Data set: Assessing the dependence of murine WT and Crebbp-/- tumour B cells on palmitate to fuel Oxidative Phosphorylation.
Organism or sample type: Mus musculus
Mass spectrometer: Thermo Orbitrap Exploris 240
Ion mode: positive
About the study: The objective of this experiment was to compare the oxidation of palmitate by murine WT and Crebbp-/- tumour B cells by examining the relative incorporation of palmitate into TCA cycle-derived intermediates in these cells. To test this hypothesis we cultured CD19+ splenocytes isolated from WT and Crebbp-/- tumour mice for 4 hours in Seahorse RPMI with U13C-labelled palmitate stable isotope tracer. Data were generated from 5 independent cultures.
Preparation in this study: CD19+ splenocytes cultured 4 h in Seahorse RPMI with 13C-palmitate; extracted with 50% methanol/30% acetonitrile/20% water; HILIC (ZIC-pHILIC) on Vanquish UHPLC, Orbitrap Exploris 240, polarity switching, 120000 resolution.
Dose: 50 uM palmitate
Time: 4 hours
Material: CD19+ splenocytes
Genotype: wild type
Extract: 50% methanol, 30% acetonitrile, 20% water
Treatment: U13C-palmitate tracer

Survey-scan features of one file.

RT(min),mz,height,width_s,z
19.22,301.180,6.4e4,18,-
19.22,287.201,5.7e4,18,-
19.22,333.300,5.5e4,12,-
19.22,236.081,5.4e4,18,-
19.22,293.222,5.4e4,14,-
19.22,279.232,5.3e4,23,-
19.22,584.474,5.3e4,13,-
19.22,309.279,5.2e4,9,-
19.22,433.331,5.0e4,13,-
19.22,350.306,4.8e4,6,-
19.22,238.180,4.6e4,17,-
19.22,335.197,4.6e4,21,-
19.24,391.284,7.2e5,16,1
19.24,365.207,7.0e5,22,1
19.24,425.363,3.9e5,18,-
19.24,279.159,3.4e5,15,1
19.24,419.316,3.3e5,17,1
19.24,328.202,3.0e5,15,1
19.24,331.202,2.4e5,15,1
19.24,332.149,2.3e5,20,1
19.24,257.165,2.2e5,18,-
19.24,342.218,1.9e5,11,-
19.24,220.133,1.9e5,21,-
19.24,360.181,1.9e5,14,1
19.24,482.405,1.9e5,13,-
19.24,220.169,1.7e5,15,-
19.24,352.321,1.7e5,10,-
19.24,149.060,1.6e5,15,-
19.24,284.295,1.6e5,11,-
19.24,149.023,1.5e5,17,-
19.24,298.274,1.5e5,21,-
19.24,380.337,1.2e5,9,-
19.24,424.363,1.2e5,20,-
19.24,193.159,1.2e5,20,-
19.24,354.206,8.6e4,18,-
19.24,300.290,8.4e4,16,-
19.24,299.258,7.7e4,23,-
19.24,614.484,7.6e4,21,-
19.24,428.205,7.5e4,13,-
19.24,223.169,7.4e4,16,-
19.24,237.185,7.0e4,24,-
19.24,281.248,6.8e4,21,-
19.24,351.207,6.7e4,13,-
19.24,426.189,6.7e4,13,-
19.24,311.258,6.2e4,22,-
19.24,251.000,6.2e4,14,-
19.24,223.096,6.1e4,11,-
19.24,161.096,5.8e4,23,-
19.24,240.171,5.8e4,20,-
19.24,325.274,5.7e4,9,-
19.24,287.222,5.6e4,15,-
19.24,290.269,5.6e4,17,-
19.24,339.264,5.4e4,4,-
19.24,281.211,5.4e4,8,-
19.24,107.070,5.3e4,18,-
19.24,295.227,5.3e4,8,-
19.24,225.221,5.1e4,15,-
19.24,370.332,5.1e4,21,-
19.24,486.281,5.1e4,19,-
19.24,264.159,4.9e4,18,-
19.24,342.300,4.8e4,12,-
19.24,224.128,4.6e4,7,-
19.24,361.228,4.6e4,10,-
19.24,259.190,4.5e4,9,-
19.26,610.184,5.8e5,17,1
19.26,243.149,3.1e5,17,1
19.26,371.316,2.9e5,15,1
19.26,406.222,2.7e5,18,1
19.26,343.154,2.7e5,13,1
19.26,172.133,2.6e5,20,-
19.26,394.353,2.6e5,19,-
19.26,438.379,2.3e5,17,1
19.26,350.327,2.2e5,11,-
19.26,275.175,2.0e5,13,-
19.26,278.211,1.7e5,13,-
19.26,256.227,1.6e5,11,-
19.26,227.200,1.6e5,15,-
19.26,313.191,1.5e5,12,-
19.26,329.211,1.3e5,14,-
19.26,340.357,1.3e5,10,-
19.26,316.188,1.3e5,9,-
19.26,253.216,1.2e5,11,-
19.26,358.163,1.1e5,18,-
19.26,421.233,1.1e5,24,-
19.26,280.264,1.1e5,15,-
19.26,213.185,1.1e5,23,-
19.26,272.258,1.0e5,14,-
19.26,423.249,9.8e4,16,-
19.26,297.279,9.8e4,17,-
19.26,249.127,9.4e4,16,-
19.26,222.149,9.4e4,10,-
19.26,225.185,9.0e4,14,-
19.26,317.186,8.6e4,21,-
19.26,420.332,8.2e4,8,-
19.26,325.310,8.1e4,8,-
19.26,335.158,8.0e4,23,-
19.26,229.180,7.8e4,15,-
19.26,151.097,7.7e4,10,-
19.26,306.300,7.5e4,18,-
19.26,232.170,7.3e4,15,-
19.26,314.305,6.4e4,10,-
19.26,185.154,6.3e4,20,-
19.26,229.191,6.2e4,8,-
19.26,242.211,6.1e4,20,-
19.26,195.123,6.0e4,15,-
19.26,482.363,5.8e4,10,-
19.26,554.176,5.6e4,11,-
19.26,257.211,4.5e4,23,-
19.27,684.203,5.7e5,16,1
19.27,758.222,3.0e5,17,-
19.27,208.170,2.8e5,12,-
19.27,316.285,2.8e5,16,1
19.27,680.480,2.5e5,15,1
19.27,163.075,2.5e5,14,-
19.27,372.347,2.4e5,12,-
19.27,312.326,2.3e5,18,1
19.27,315.123,2.2e5,16,1
19.27,280.170,2.2e5,15,-
19.27,267.174,1.7e5,13,-
19.27,214.180,1.6e5,20,-
19.27,314.269,1.4e5,8,-
19.27,226.159,1.4e5,17,-
19.27,236.201,1.3e5,16,-
19.27,447.346,1.3e5,14,1
19.27,364.342,1.2e5,14,-
19.27,311.294,1.1e5,13,-
19.27,210.185,1.1e5,18,-
19.27,285.185,1.0e5,20,-
19.27,413.266,9.8e4,16,-
19.27,269.190,9.5e4,14,-
19.27,222.185,8.8e4,13,-
19.27,308.197,8.7e4,22,-
19.27,311.164,8.6e4,14,-
19.27,209.154,8.5e4,15,-
19.27,289.274,8.4e4,12,-
19.27,283.165,8.2e4,20,-
19.27,249.185,8.2e4,19,-
19.27,227.212,7.9e4,14,-
19.27,286.274,7.9e4,15,-
19.27,244.133,7.4e4,21,-
19.27,336.311,7.2e4,21,-
19.27,288.253,7.2e4,19,-
19.27,362.023,6.8e4,22,-
19.27,338.267,6.1e4,4,-
19.27,301.216,5.8e4,14,-
19.27,436.342,5.1e4,6,-
19.27,375.189,4.7e4,19,-
19.27,234.085,4.5e4,9,-
19.29,178.159,3.5e5,18,1
19.29,250.178,1.6e5,15,-
19.29,198.128,1.4e5,13,-
19.29,426.366,1.2e5,15,-
19.29,180.102,1.0e5,16,-
19.29,329.154,1.0e5,17,-
19.29,517.393,8.8e4,14,-
19.29,283.170,8.5e4,18,-
19.29,281.173,7.3e4,4,-
19.29,265.216,7.0e4,19,-
19.29,92.071,6.4e4,20,-
19.29,259.169,5.9e4,14,-
19.29,399.108,5.8e4,10,-
19.29,279.093,5.6e4,13,-
19.29,339.326,5.1e4,10,-
19.29,328.321,5.0e4,19,-
19.29,162.128,4.8e4,9,-
19.29,441.298,4.8e4,12,-
19.29,295.263,4.8e4,7,-
19.29,84.081,4.7e4,14,-
19.29,203.118,4.5e4,13,-
19.30,212.143,1.8e5,13,-
19.30,663.454,1.0e5,15,1
19.30,291.127,1.0e5,91,-
19.30,181.097,4.5e4,23,-
19.32,759.223,1.8e5,19,1
19.32,320.165,5.5e4,15,-
19.33,193.095,1.2e5,50,-
19.35,256.059,1.7e5,30,-
19.35,166.975,1.2e5,34,-
19.36,103.087,2.2e5,4,-
19.36,467.147,1.0e5,28,-
19.36,545.999,7.3e4,22,-
19.36,179.118,4.5e4,15,-
19.38,405.191,5.2e4,31,-
19.40,212.090,1.4e5,14,-
19.40,647.459,7.0e4,15,-
19.40,724.558,5.7e4,16,1
19.43,311.056,5.3e4,11,-
19.44,232.112,5.4e5,10,1
19.44,832.241,1.9e5,22,1
19.44,194.102,1.0e5,94,-
19.46,274.274,2.2e5,12,1
19.48,103.087,8.6e5,4,-
19.48,101.071,1.8e5,4,-
19.48,97.076,7.1e4,4,-
19.48,110.071,6.6e4,7,-
19.49,246.243,6.0e4,14,-
19.51,258.097,9.2e4,105,-
19.54,290.123,7.2e5,92,-
19.56,100.074,5.4e4,22,-
19.62,369.348,9.4e4,18,-
